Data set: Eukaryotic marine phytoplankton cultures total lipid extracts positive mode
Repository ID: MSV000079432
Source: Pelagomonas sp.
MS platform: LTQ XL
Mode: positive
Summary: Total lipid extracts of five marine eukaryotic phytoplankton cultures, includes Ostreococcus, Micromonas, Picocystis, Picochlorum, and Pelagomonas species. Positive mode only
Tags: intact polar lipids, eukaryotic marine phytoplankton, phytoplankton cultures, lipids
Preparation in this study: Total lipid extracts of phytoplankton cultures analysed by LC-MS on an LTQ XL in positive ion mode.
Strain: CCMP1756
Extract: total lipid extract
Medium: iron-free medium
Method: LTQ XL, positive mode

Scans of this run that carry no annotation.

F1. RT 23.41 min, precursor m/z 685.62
255.299|10.1
341.049|32.6
342.056|9.2
355.138|17.8
429.004|100.0
430.164|33.2
446.428|13.1
455.387|14.8
456.376|17.1
473.418|12.9
474.389|29.1
543.417|52.1
544.456|16.2
667.362|8.9

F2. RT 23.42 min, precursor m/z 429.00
144.048|3.4
341.038|100.0
342.031|21.8
358.693|12.2

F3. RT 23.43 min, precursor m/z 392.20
147.010|15.1
148.009|4.6
271.115|5.2
294.207|100.0
295.244|11.5
312.188|85.7
313.309|11.2
374.221|55.3
375.246|6.0

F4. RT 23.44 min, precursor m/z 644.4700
221.146|2.4
257.179|4.0
265.105|3.2
301.083|5.2
309.123|3.1
353.171|2.3
459.241|10.2
539.329|3.3
583.339|3.2
627.326|100.0
628.362|11.7

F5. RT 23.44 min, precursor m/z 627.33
177.058|18.0
221.136|12.1
257.119|40.5
265.150|33.8
267.234|11.0
301.184|44.7
309.086|23.6
363.245|10.5
397.122|14.0
415.265|12.1
459.230|100.0
539.434|22.9
583.359|28.6
608.612|10.9

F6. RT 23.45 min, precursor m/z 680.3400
291.216|3.0
292.306|4.0
591.514|6.4
619.160|3.9
623.155|5.1
643.490|4.4
644.354|4.4
647.372|6.7
648.430|3.4
661.323|45.4
662.313|100.0
663.364|46.7
666.788|4.6
670.424|3.2

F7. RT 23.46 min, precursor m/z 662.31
248.137|20.2
291.268|82.6
292.298|43.7
317.078|16.6
335.209|47.7
336.161|32.8
535.316|16.0
536.338|22.7
549.440|37.8
574.358|16.8
605.403|100.0
606.541|21.3
618.224|21.2
619.463|17.1

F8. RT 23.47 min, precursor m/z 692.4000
305.284|8.5
349.239|4.5
535.221|3.3
587.363|4.9
598.188|17.9
599.247|11.2
600.164|6.6
631.304|9.0
632.230|3.3
647.303|5.5
659.173|17.5
660.213|9.4
661.286|5.4
675.328|100.0

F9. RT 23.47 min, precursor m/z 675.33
209.031|8.4
235.097|8.2
255.144|7.7
261.218|26.6
265.197|9.1
305.335|100.0
309.245|12.9
331.202|9.9
349.261|32.5
353.085|8.3
447.326|8.4
535.329|32.8
587.216|30.8
631.390|37.2

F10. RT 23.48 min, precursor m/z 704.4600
236.180|4.1
428.367|10.3
446.319|8.4
459.293|100.0
460.308|5.9
476.350|14.8
494.371|12.7
495.408|5.1
503.315|8.5
504.255|15.0
519.243|10.4
617.505|3.5
686.329|11.8
687.313|3.7

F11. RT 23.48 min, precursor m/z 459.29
133.013|98.5
175.094|16.7
177.028|100.0
221.105|57.3
223.231|8.6
265.107|41.0
283.103|10.5
309.258|21.9
327.295|22.7
353.168|43.8
371.315|68.7
397.087|11.9
415.205|87.8
441.130|25.4

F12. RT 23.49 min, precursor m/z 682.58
236.156|9.5
428.385|31.1
429.460|7.6
446.399|17.8
447.484|4.8
454.412|54.3
455.484|15.9
472.426|68.6
473.537|13.3
664.349|100.0
665.360|8.2

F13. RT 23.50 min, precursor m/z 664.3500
496.291|3.1
551.404|10.9
552.405|32.3
607.579|16.3
608.394|100.0

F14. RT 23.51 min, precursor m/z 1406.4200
837.480|78.6
1295.968|46.3
1327.936|35.2
1364.258|52.7
1370.953|84.4
1371.606|72.9
1372.566|42.2
1375.952|61.9
1378.829|28.1
1381.092|57.8
1383.317|54.7
1386.603|100.0
1387.329|60.4
1388.793|49.0

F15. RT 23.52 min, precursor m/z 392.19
147.038|13.7
148.151|5.9
271.070|6.7
294.166|100.0
295.249|11.7
312.216|82.4
313.216|10.7
374.274|51.9
375.163|7.1

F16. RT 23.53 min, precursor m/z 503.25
175.074|10.6
177.112|100.0
221.151|57.3
223.075|10.7
239.199|11.6
265.128|33.2
309.140|40.9
327.293|16.3
353.182|36.9
371.261|12.6
397.215|19.3
415.254|66.9
459.237|62.3
485.100|13.8

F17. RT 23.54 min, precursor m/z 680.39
291.185|4.9
292.309|4.8
336.229|2.5
470.250|2.3
536.251|2.1
574.455|2.3
618.181|2.4
647.391|3.3
661.532|37.4
662.423|100.0
663.352|64.5

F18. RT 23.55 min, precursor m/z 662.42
279.170|15.1
291.177|100.0
292.294|44.8
317.249|15.3
335.174|30.9
353.150|13.7
529.484|13.4
535.363|31.2
573.332|23.5
574.408|18.0
605.518|24.4
606.448|19.3
607.437|26.4
617.309|32.4

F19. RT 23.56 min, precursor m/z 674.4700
221.047|5.1
229.059|12.8
265.130|12.5
273.037|19.3
309.191|13.2
353.239|7.1
493.039|7.3
581.226|12.2
599.279|15.4
639.220|36.9
655.299|10.8
656.461|24.3
657.331|100.0
658.449|12.1

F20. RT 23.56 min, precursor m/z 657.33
228.997|26.3
265.236|24.9
267.122|15.4
273.118|59.6
309.248|25.5
353.428|15.8
360.847|16.1
462.147|27.0
537.019|15.5
555.316|14.4
580.955|24.5
599.358|43.3
638.612|14.9
639.393|100.0

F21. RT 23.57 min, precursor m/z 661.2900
221.106|14.9
235.034|17.0
255.151|14.8
265.211|17.1
279.179|18.1
291.231|100.0
309.308|15.4
317.251|20.3
335.197|49.1
353.244|13.5
441.223|12.4
535.353|38.7
573.262|34.9
617.529|30.6

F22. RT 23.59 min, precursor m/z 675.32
221.132|12.1
235.074|12.4
255.193|14.3
261.209|14.3
265.066|14.0
279.289|13.5
305.288|100.0
309.228|11.9
331.338|8.8
349.169|27.5
535.373|34.4
587.366|20.9
630.957|11.7
631.571|24.0

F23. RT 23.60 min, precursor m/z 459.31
132.997|59.6
174.996|12.0
177.039|100.0
219.157|7.6
221.063|50.8
265.184|37.3
283.199|19.2
309.178|44.8
327.296|12.5
353.123|25.3
371.271|58.3
397.235|6.6
415.310|49.2
441.220|27.2

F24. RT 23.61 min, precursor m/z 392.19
146.961|11.0
148.095|6.0
271.100|4.7
294.237|100.0
295.157|12.5
312.210|92.2
313.370|10.4
374.210|53.4
375.303|8.0

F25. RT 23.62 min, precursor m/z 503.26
176.996|100.0
221.061|64.8
223.007|16.0
239.226|9.6
265.127|42.6
283.133|11.9
309.157|42.1
327.228|13.2
353.180|29.2
371.264|20.0
397.197|21.2
415.312|51.2
459.321|92.0
485.194|16.3

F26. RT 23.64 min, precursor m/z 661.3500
235.151|12.2
247.178|24.6
255.175|9.4
265.181|12.7
291.261|100.0
299.124|12.4
309.093|10.7
317.338|15.2
335.128|32.7
343.161|10.1
529.337|12.2
535.298|30.6
573.398|24.8
617.278|29.8

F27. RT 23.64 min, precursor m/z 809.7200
226.091|33.5
243.973|13.8
289.307|12.8
326.197|11.8
371.296|100.0
372.276|21.9
480.461|4.9
537.585|8.6
669.513|31.8
727.488|83.0
728.476|41.4
791.372|13.2
792.379|5.8
799.046|3.9

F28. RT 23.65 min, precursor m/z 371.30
198.123|5.3
226.115|100.0
227.147|12.4
243.958|39.3
245.139|4.9
326.093|45.3
327.056|9.4

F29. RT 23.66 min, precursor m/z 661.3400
235.103|13.0
247.251|20.8
265.163|12.1
279.014|12.4
291.335|100.0
299.146|13.6
309.143|11.2
317.284|14.2
335.204|37.3
343.215|9.2
361.324|7.5
535.329|41.2
573.315|27.5
617.392|28.6

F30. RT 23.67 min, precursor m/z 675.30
235.115|14.6
261.299|27.1
279.190|11.9
299.247|10.7
303.316|9.8
305.294|100.0
309.283|12.2
331.326|19.4
349.170|36.6
455.321|9.1
535.305|20.6
543.312|11.8
587.366|29.8
631.359|23.0

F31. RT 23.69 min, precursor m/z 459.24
132.933|79.0
175.121|10.8
177.085|100.0
221.058|52.1
223.245|12.8
265.171|44.7
267.120|8.8
283.141|11.9
309.130|37.9
327.235|16.4
353.149|27.2
371.318|70.7
415.318|64.5
441.150|17.6

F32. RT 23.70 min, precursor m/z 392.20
147.077|13.8
148.052|6.1
271.145|3.5
294.227|100.0
295.288|14.0
312.199|95.5
313.192|15.8
374.192|70.0
375.312|8.4

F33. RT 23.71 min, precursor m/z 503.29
177.103|100.0
221.064|53.9
239.238|8.4
265.095|34.1
283.030|12.7
309.119|53.7
327.192|14.5
353.094|24.1
371.287|15.3
397.126|22.1
415.213|50.1
441.055|8.2
459.326|63.5
485.346|19.0

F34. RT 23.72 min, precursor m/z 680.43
264.971|2.4
291.163|7.6
292.270|3.6
309.230|2.0
335.151|3.1
535.237|2.1
536.289|2.2
573.360|3.0
574.387|2.3
617.429|2.1
618.285|2.3
661.383|73.2
662.312|100.0
663.337|34.4

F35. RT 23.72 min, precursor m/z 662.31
235.159|17.2
247.204|16.7
265.064|13.1
279.101|11.2
291.218|100.0
292.187|23.4
309.286|12.9
317.303|12.7
335.179|36.2
535.227|23.3
536.314|15.8
573.359|25.6
617.349|24.6
618.367|18.6

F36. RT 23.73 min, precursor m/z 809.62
226.139|32.9
243.961|10.0
289.260|11.7
326.188|12.0
371.305|100.0
372.323|15.5
480.463|4.1
537.435|6.8
669.567|13.2
727.491|66.6
728.600|29.5
790.722|2.4
791.484|11.5
792.444|3.6

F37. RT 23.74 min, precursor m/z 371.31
226.152|100.0
227.154|11.9
243.941|44.5
326.055|39.0
327.161|3.1

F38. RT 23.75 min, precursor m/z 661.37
221.151|11.7
235.165|10.6
247.270|18.6
265.175|11.2
279.158|14.8
291.208|100.0
299.239|17.0
309.200|13.8
335.158|26.6
353.235|10.0
529.371|9.0
535.323|34.9
573.331|30.4
617.337|32.1

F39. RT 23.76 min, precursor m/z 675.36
221.160|9.2
255.240|9.2
261.112|28.9
265.100|11.3
287.233|8.8
305.292|100.0
309.128|10.5
331.321|14.5
343.195|11.1
349.251|25.3
535.256|27.0
543.305|15.2
587.350|28.1
631.387|39.4

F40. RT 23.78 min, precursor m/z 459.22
132.990|86.5
175.083|12.6
177.051|100.0
221.093|39.6
239.102|6.2
265.128|43.8
283.227|9.6
309.199|46.4
327.317|25.1
353.233|27.7
371.226|71.4
397.327|13.5
415.283|68.0
441.178|13.6

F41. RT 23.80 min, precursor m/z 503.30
175.090|18.4
177.034|100.0
221.096|38.4
239.175|9.9
265.040|46.8
283.297|14.3
309.063|32.3
327.211|14.0
353.162|24.2
371.335|16.1
397.121|20.8
415.215|65.3
459.226|80.2
485.299|22.3

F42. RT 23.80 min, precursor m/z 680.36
265.019|2.0
291.186|7.9
292.211|3.2
309.120|2.3
335.110|3.5
535.189|2.5
573.348|2.1
617.331|2.2
618.525|2.3
661.371|100.0
662.318|72.0
663.317|17.1

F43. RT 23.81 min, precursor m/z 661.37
235.191|11.8
247.242|27.7
265.220|11.4
291.267|100.0
299.248|15.1
317.241|11.7
335.139|36.6
343.277|11.6
441.311|8.8
485.335|11.0
529.275|10.7
535.317|26.6
573.382|24.3
617.307|36.1

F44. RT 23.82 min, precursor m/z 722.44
291.283|7.6
309.099|3.2
335.225|3.3
579.260|11.6
607.381|4.3
617.378|2.5
661.394|2.5
663.380|16.8
705.306|100.0
706.455|9.3

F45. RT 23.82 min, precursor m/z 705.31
235.135|13.7
265.200|19.2
279.191|11.8
291.295|72.4
297.287|12.7
309.153|20.0
335.174|19.7
353.269|11.6
361.301|13.6
529.386|10.9
535.322|21.0
579.349|100.0
617.506|30.8
661.468|44.5

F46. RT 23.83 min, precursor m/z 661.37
247.256|17.9
265.105|21.1
279.040|13.5
291.244|100.0
299.129|13.0
309.273|24.9
317.291|15.3
335.160|47.7
343.191|12.1
353.259|23.7
441.336|12.5
535.278|40.3
573.256|43.2
617.366|47.1

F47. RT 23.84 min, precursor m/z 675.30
221.059|12.4
235.126|10.4
261.192|17.6
265.134|14.6
299.188|11.7
305.246|100.0
309.105|12.1
343.268|10.6
349.219|27.7
499.326|13.5
535.315|30.0
543.412|14.8
587.206|16.7
631.404|20.8

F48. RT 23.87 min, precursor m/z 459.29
133.059|74.2
175.082|7.8
177.084|100.0
219.142|8.2
221.117|61.7
265.098|37.7
283.242|12.7
309.149|25.8
327.317|16.3
353.211|37.1
371.329|67.7
397.132|10.7
415.351|64.6
441.189|18.1

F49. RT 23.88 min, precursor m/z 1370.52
1245.537|26.6
1255.669|23.0
1260.721|26.1
1285.494|33.2
1301.719|61.3
1306.623|100.0
1312.842|23.8
1320.782|26.8
1328.160|43.1
1329.090|34.0
1348.956|71.3
1351.310|36.5
1351.974|43.1
1352.861|40.4

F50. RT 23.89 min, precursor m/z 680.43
291.244|3.8
292.257|4.2
309.188|2.0
574.313|2.9
618.310|2.4
661.555|24.0
662.379|100.0
663.355|31.9

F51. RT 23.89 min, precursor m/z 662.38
235.100|24.7
255.188|15.1
291.219|100.0
292.359|98.4
309.246|15.0
335.106|32.6
336.120|32.3
530.391|17.3
535.169|24.6
536.376|42.0
574.370|50.5
607.421|17.1
617.599|23.1
618.429|61.6

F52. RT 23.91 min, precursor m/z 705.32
221.144|15.7
255.113|15.2
265.106|15.2
291.189|72.3
299.127|14.8
309.238|17.7
335.111|23.2
361.239|14.7
397.069|12.3
467.294|13.5
511.310|15.0
579.345|100.0
617.481|33.7
661.354|38.2

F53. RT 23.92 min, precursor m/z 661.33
221.162|9.2
235.163|9.7
247.140|16.8
265.096|8.2
279.292|8.7
291.307|100.0
299.192|14.3
309.093|13.4
317.302|16.6
335.282|42.5
343.057|9.3
535.357|25.0
573.374|22.4
617.372|39.1

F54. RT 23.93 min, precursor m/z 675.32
221.142|13.5
235.103|9.1
261.209|27.3
265.103|10.0
279.269|11.2
299.081|8.0
305.216|100.0
331.288|13.1
343.223|9.1
349.230|28.8
353.148|14.1
535.298|37.6
587.323|16.5
631.366|28.2

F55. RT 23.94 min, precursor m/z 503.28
175.016|10.2
177.076|100.0
218.989|15.6
221.080|45.1
223.202|19.8
265.065|44.8
283.356|23.5
309.193|60.1
353.312|24.3
371.336|17.7
397.036|31.9
415.305|77.4
459.311|73.4
485.248|20.0

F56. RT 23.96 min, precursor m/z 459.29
133.026|97.8
177.009|100.0
221.044|64.0
223.218|13.5
239.087|15.1
265.157|35.6
267.224|13.9
283.227|13.8
309.084|18.1
327.302|20.5
353.068|33.4
371.302|72.6
415.370|89.4
441.084|22.8

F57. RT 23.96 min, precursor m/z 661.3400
227.250|18.1
228.275|18.5
235.131|13.6
247.206|22.9
265.170|13.3
291.211|100.0
309.148|14.6
317.225|17.5
335.051|29.7
535.311|39.3
573.360|36.6
617.378|31.2
642.305|53.0
643.366|23.0

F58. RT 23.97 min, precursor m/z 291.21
85.000|7.1
119.028|6.7
120.939|3.3
147.009|34.6
163.127|2.4
165.058|13.2
177.135|2.1
191.097|3.3
247.241|100.0

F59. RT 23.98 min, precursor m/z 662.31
221.134|14.0
235.138|14.7
247.239|16.9
265.208|11.3
291.193|79.7
292.275|100.0
318.230|14.6
335.096|17.0
336.132|24.0
353.137|16.4
535.261|22.6
536.194|25.9
574.368|25.5
618.444|49.3

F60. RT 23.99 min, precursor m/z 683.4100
331.233|14.1
341.078|13.2
419.289|20.7
428.886|39.8
435.276|9.3
454.375|13.0
472.513|15.6
557.352|33.0
561.240|10.9
597.397|100.0
598.353|30.3
664.315|45.0
665.371|89.7
666.405|12.6

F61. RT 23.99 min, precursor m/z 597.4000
243.234|56.9
271.228|58.1
287.161|70.8
303.205|21.9
315.217|18.4
331.331|31.8
375.323|43.2
391.033|19.8
419.315|78.1
420.297|25.5
435.314|100.0
436.343|21.0
437.282|35.1
463.230|45.1

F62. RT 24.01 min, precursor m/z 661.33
221.126|13.5
235.149|22.4
247.213|26.6
255.100|15.9
265.114|18.1
279.010|11.4
289.247|14.0
291.285|100.0
335.189|49.7
343.229|10.9
529.234|11.9
535.291|27.6
573.291|29.1
617.333|41.9

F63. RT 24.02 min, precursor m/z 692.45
261.304|2.0
305.260|10.4
309.178|3.3
349.181|3.7
459.320|9.7
460.390|11.3
461.445|2.1
535.294|3.2
587.281|2.9
631.461|3.7
674.728|10.5
675.406|100.0
676.391|6.4

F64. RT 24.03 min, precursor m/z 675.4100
261.240|15.5
265.105|9.9
279.250|8.2
299.197|7.7
305.195|100.0
309.123|7.4
331.340|11.8
343.264|8.4
349.128|36.9
353.145|7.9
535.314|23.1
543.218|9.3
587.423|30.3
631.455|22.4

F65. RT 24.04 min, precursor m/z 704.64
228.980|4.4
265.218|2.2
353.172|2.0
371.293|2.1
415.337|2.5
459.234|100.0
460.298|10.9
503.263|4.0
504.304|6.6
519.128|13.3
661.169|3.4
685.646|2.6
686.386|11.3
687.398|3.3

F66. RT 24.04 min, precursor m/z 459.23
133.055|95.4
175.112|24.4
177.143|100.0
219.120|13.5
221.130|76.8
223.264|16.1
239.142|14.9
265.045|43.4
283.132|15.8
309.195|34.2
353.177|34.6
371.298|94.0
415.264|78.2
441.258|21.0

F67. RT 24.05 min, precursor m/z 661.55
235.091|17.8
247.255|22.4
255.215|10.5
264.999|11.4
279.124|7.8
291.280|100.0
299.164|8.3
309.225|10.7
335.171|33.7
353.265|8.3
535.204|29.5
573.292|26.8
617.283|35.6
643.267|16.0

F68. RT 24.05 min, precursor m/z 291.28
85.073|10.2
121.089|2.9
147.018|21.3
165.063|10.4
205.161|2.8
247.241|100.0

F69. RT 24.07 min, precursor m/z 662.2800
235.150|19.6
247.183|18.8
248.099|15.2
291.219|100.0
292.295|77.6
309.232|13.7
335.134|25.8
336.237|36.7
362.287|13.0
530.353|18.9
536.378|42.2
556.314|14.7
574.354|44.3
618.457|44.6

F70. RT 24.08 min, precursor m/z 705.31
255.058|12.5
291.281|100.0
299.282|16.6
319.250|15.1
335.152|39.0
425.128|12.9
469.243|17.7
485.291|12.2
511.461|16.5
529.413|17.0
579.396|81.9
617.545|29.2
661.444|43.2
686.920|14.8

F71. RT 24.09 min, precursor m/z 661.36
221.048|11.2
235.099|19.6
247.298|26.0
265.152|13.0
291.203|100.0
309.080|15.0
317.163|13.1
335.163|40.1
343.200|13.6
353.341|12.2
485.305|10.0
535.252|37.7
573.377|28.7
617.476|24.7

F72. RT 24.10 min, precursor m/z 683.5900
331.272|13.3
341.125|18.0
419.253|22.9
428.930|34.4
463.324|10.3
472.486|12.1
557.371|27.5
561.182|23.1
562.261|17.8
563.282|13.5
597.392|100.0
598.394|32.3
665.375|99.4
666.530|14.6

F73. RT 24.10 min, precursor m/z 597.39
198.978|39.4
242.941|52.3
257.220|18.9
271.133|30.1
287.282|42.1
331.276|40.4
345.317|18.5
347.212|35.2
391.305|23.6
419.229|60.2
435.275|49.9
463.417|31.3
564.344|25.8
597.388|100.0

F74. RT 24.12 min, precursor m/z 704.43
229.037|3.7
265.067|2.4
371.264|2.9
415.326|2.7
428.357|2.0
459.247|100.0
494.426|2.0
503.281|7.2
504.324|11.2
519.174|12.8
661.280|7.9
686.312|23.4
687.418|6.4

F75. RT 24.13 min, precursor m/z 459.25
133.059|96.2
174.980|14.7
177.059|100.0
219.017|13.3
220.979|53.9
239.175|9.4
265.143|46.4
283.181|22.6
309.099|35.9
327.261|25.6
353.162|28.1
371.211|60.2
415.337|62.5
441.326|7.5

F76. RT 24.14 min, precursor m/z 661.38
235.150|16.0
247.278|22.5
279.025|12.7
291.234|100.0
299.240|13.1
309.196|14.1
317.330|13.6
335.215|40.2
353.283|13.4
535.226|34.0
573.359|28.5
617.251|35.5
642.313|28.5
643.331|16.2

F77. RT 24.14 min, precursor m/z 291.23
84.948|6.4
121.068|3.4
146.998|26.8
149.197|3.2
163.096|3.4
165.053|14.1
191.082|4.5
247.176|100.0

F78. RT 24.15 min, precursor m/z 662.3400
221.001|12.9
247.208|12.1
291.224|71.9
292.308|100.0
299.305|17.0
300.291|10.9
309.150|14.0
335.209|12.4
336.254|30.6
530.336|18.2
535.536|14.8
536.402|25.8
574.446|27.9
618.232|32.1

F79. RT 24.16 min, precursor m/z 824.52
235.050|22.8
247.257|22.1
278.961|16.4
291.256|86.3
323.072|18.6
335.238|19.4
523.515|25.3
549.577|30.6
550.891|21.1
551.574|100.0
552.581|17.8
805.432|25.3
806.477|30.8
807.318|54.8

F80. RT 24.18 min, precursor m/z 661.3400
221.081|11.0
235.019|17.9
247.271|21.8
265.211|16.2
279.116|11.6
291.205|100.0
299.226|11.9
309.213|11.8
335.253|29.8
343.265|16.2
378.899|13.8
535.331|20.9
573.383|32.9
617.419|36.5

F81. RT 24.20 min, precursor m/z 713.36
221.122|66.5
223.197|24.5
265.162|44.7
299.174|60.2
309.117|43.1
343.145|76.8
353.208|33.7
397.376|28.9
415.226|25.1
441.183|27.0
503.412|100.0
607.184|31.8
625.378|53.1
669.534|85.4

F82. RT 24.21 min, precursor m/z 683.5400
341.088|10.2
419.304|20.9
429.171|26.9
435.243|13.4
557.395|18.1
561.237|26.1
562.261|18.7
563.236|19.1
597.389|76.0
598.400|24.2
623.295|11.4
639.344|11.1
665.331|100.0
666.381|19.2

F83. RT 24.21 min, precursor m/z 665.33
497.427|2.8
551.248|2.9
552.253|16.9
553.404|43.9
608.324|23.5
609.437|100.0
610.341|7.1
621.857|3.9
623.157|3.0
637.262|2.2
647.458|9.7
652.555|2.1

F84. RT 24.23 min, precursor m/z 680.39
291.200|5.9
292.277|5.2
336.163|2.5
574.409|2.2
618.363|3.0
661.424|37.1
662.345|100.0
663.345|27.6

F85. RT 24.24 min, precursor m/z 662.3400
221.094|13.5
247.244|18.4
265.042|16.0
291.353|88.6
292.275|100.0
309.010|11.7
310.035|12.7
335.243|26.9
336.250|27.5
535.308|18.4
536.233|38.9
574.217|43.7
607.181|19.0
618.491|43.4

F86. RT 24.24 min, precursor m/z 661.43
221.082|11.5
235.120|19.5
247.280|21.2
291.304|100.0
299.182|11.1
309.181|16.1
317.219|15.5
335.250|36.8
353.190|13.7
529.354|10.6
535.224|33.5
573.376|34.2
617.439|26.5
643.165|21.2

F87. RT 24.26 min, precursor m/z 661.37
220.968|10.7
235.102|14.1
247.240|22.5
265.077|11.2
291.264|100.0
299.236|13.5
309.139|14.6
317.261|13.3
335.104|34.2
343.213|9.6
353.083|15.3
535.237|25.3
573.469|30.6
617.354|37.1

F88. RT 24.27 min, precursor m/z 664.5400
277.284|3.6
495.286|3.5
551.321|35.0
552.412|18.6
607.327|100.0
608.321|60.5
647.297|43.5
648.366|5.2

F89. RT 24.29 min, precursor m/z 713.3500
221.088|24.0
265.038|75.7
299.188|86.2
309.199|51.0
343.203|100.0
353.211|31.8
397.239|29.9
415.230|16.4
485.185|16.2
503.317|77.1
537.311|14.5
625.250|33.4
669.381|62.9
695.288|17.9

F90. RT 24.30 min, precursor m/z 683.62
341.022|16.4
419.299|18.6
428.996|33.6
557.432|15.4
561.300|26.8
562.239|19.9
563.307|15.7
597.372|56.3
598.379|19.7
607.263|8.7
623.219|9.4
639.268|8.2
665.374|100.0
666.397|12.9

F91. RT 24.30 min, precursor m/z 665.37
497.354|3.9
551.355|2.6
552.417|28.5
553.332|43.7
606.267|2.1
607.424|2.3
608.704|36.6
609.384|100.0
610.437|5.1
621.351|7.8
622.836|3.2
633.431|3.2
637.230|3.4
647.473|10.5
